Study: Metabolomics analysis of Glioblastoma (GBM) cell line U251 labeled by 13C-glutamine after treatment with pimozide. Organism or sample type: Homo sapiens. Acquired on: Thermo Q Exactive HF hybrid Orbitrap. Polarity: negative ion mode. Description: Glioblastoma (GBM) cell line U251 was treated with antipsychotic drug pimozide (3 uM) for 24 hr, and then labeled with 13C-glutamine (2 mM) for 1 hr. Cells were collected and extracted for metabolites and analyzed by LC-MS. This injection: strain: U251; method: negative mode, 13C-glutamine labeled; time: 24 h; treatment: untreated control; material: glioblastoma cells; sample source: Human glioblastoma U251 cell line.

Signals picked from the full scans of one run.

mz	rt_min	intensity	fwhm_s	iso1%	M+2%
464.688	1.05	3.7e5	1	-	-
564.630	1.05	2.7e5	2	-	-
814.389	1.05	2.2e5	1	-	-
513.648	1.05	2.1e5	1	-	-
450.666	1.05	2.0e5	2	-	-
521.633	1.05	2.0e5	1	-	-
156.458	1.05	1.7e5	1	-	-
568.579	1.05	1.6e5	1	-	-
516.608	1.05	1.6e6	2	-	-
462.645	1.05	1.5e6	2	-	-
332.798	1.05	1.5e6	2	-	-
386.761	1.05	1.5e6	2	-	-
168.858	1.05	1.5e6	2	-	-
346.727	1.05	1.4e6	2	-	-
274.792	1.05	1.2e6	2	-	-
228.813	1.05	1.1e6	2	-	-
274.839	1.05	1.0e6	3	-	-
398.695	1.05	9.3e5	2	-	-
390.710	1.05	9.1e5	2	-	-
233.968	1.05	9.1e5	2	-	-
300.749	1.05	8.7e5	2	-	-
464.641	1.05	7.0e5	2	-	-
522.600	1.05	6.8e5	2	-	-
506.672	1.05	6.6e5	2	-	-
288.816	1.05	6.5e5	2	-	-
291.927	1.05	6.2e5	2	-	-
556.598	1.05	6.1e5	2	-	-
528.655	1.05	6.0e5	2	-	-
476.621	1.05	5.8e5	1	-	-
676.511	1.05	5.5e5	1	-	-
557.786	1.05	5.5e5	2	-	-
508.623	1.05	5.4e5	1	31	-
418.663	1.05	5.0e5	2	-	-
402.736	1.05	5.0e5	2	-	-
360.704	1.05	4.8e5	2	-	-
358.707	1.05	4.6e5	2	-	-
561.778	1.05	4.2e5	2	-	-
298.751	1.05	4.2e5	2	-	-
428.710	1.05	4.2e5	2	-	-
534.578	1.05	4.0e5	1	-	-
467.800	1.05	4.0e5	1	-	-
572.570	1.05	3.9e5	1	-	-
600.590	1.05	3.9e5	1	-	-
536.577	1.05	3.8e5	1	-	-
416.665	1.05	3.7e5	2	-	-
469.797	1.05	1.9e5	1	-	-
627.535	1.05	1.8e5	1	-	-
166.860	1.06	1.3e6	2	-	-
404.686	1.06	1.2e6	2	-	-
332.750	1.06	9.4e5	2	-	-
346.775	1.06	8.8e5	2	-	-
580.557	1.06	8.1e5	2	-	-
286.819	1.06	7.5e5	2	-	-
302.746	1.06	5.9e5	1	-	-
235.965	1.06	5.7e5	1	-	-
406.684	1.06	4.9e5	1	-	-
514.611	1.06	4.7e5	2	-	-
348.772	1.06	4.5e5	2	-	-
290.766	1.06	4.5e5	1	-	-
465.841	1.06	4.4e5	2	-	-
525.757	1.06	1.9e5	1	-	-
521.803	1.06	1.7e5	1	-	-
178.006	1.06	1.1e6	4	-	-
406.730	1.06	5.6e5	2	-	-
211.971	1.06	4.5e5	3	-	-
405.886	1.06	2.2e5	1	-	-
525.798	1.06	1.9e5	1	-	-
215.984	1.06	1.8e5	1	-	-
293.924	1.06	6.3e5	1	-	-
523.801	1.06	4.5e5	1	-	-
281.969	1.06	4.2e5	3	-	-
170.833	1.06	3.7e5	2	-	-
420.661	1.06	2.1e5	2	-	-
125.873	1.06	1.7e5	1	-	-
172.831	1.06	1.6e5	3	-	-
341.924	1.06	5.3e5	2	-	-
409.841	1.06	4.0e5	1	-	-
455.845	1.06	1.9e5	2	-	-
327.943	1.07	1.3e6	9	-	-
443.863	1.07	1.1e6	2	-	-
385.903	1.07	1.0e6	3	-	-
383.907	1.07	9.9e5	3	-	-
347.927	1.07	7.2e5	1	-	-
243.923	1.07	6.5e5	1	-	-
74.025	1.07	6.5e5	1	-	-
349.924	1.07	5.8e5	2	-	-
170.902	1.07	5.7e5	5	-	-
338.712	1.07	4.9e5	0	-	-
336.715	1.07	3.4e5	1	-	-
387.899	1.07	2.4e5	1	-	-
357.839	1.07	2.3e5	2	-	-
269.929	1.07	2.1e5	2	-	-
392.801	1.07	1.8e5	2	-	-
104.035	1.07	1.6e6	3	-	-
275.053	1.07	1.2e6	5	-	-
406.876	1.07	1.2e6	2	33	50
401.858	1.07	1.2e6	1	-	-
404.879	1.07	1.1e6	1	-	-
464.834	1.07	7.5e5	1	-	-
422.850	1.07	7.0e5	1	-	-
